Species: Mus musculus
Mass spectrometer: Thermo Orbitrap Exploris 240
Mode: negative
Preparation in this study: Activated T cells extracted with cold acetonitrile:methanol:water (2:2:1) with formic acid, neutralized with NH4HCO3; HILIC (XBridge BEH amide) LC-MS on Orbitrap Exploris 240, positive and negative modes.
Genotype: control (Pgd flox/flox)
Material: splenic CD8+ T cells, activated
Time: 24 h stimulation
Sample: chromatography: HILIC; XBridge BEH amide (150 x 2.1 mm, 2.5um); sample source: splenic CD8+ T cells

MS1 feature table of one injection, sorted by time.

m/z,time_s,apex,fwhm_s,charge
70.946,284,5.8e5,5,-
72.943,284,4.6e5,10,-
111.020,284,2.3e5,13,1
314.906,284,5.5e4,49,-
295.063,284,3.3e4,40,-
116.004,286,3.6e5,18,-
118.004,286,1.2e5,50,-
174.829,286,4.3e4,38,-
277.060,287,4.6e5,27,1
192.067,287,3.9e5,17,-
121.030,287,3.0e5,12,-
293.066,287,6.6e4,41,-
291.069,287,5.1e4,40,-
278.975,287,2.9e4,56,-
256.994,288,1.3e5,40,1
254.997,288,1.0e5,38,-
173.004,288,2.9e4,27,-
72.943,290,5.4e5,4,-
212.031,290,4.9e4,54,-
118.001,291,3.3e5,17,-
312.909,291,1.4e5,50,-
276.978,291,8.2e4,44,-
89.016,291,4.9e4,48,-
329.923,291,3.6e4,38,-
311.912,291,3.5e4,49,-
125.036,291,2.9e4,25,-
92.928,293,5.3e5,19,-
116.004,293,4.7e5,15,-
121.030,293,3.0e5,7,-
128.999,294,2.5e5,19,1
74.940,294,1.2e5,17,-
210.034,294,5.1e4,54,-
276.932,294,4.4e4,56,-
92.928,295,5.4e5,16,-
330.919,295,1.6e5,39,1
252.942,295,4.1e4,48,-
241.083,297,7.0e4,26,1
192.067,298,3.6e5,9,-
130.996,298,1.7e5,95,-
92.928,300,5.5e5,5,-
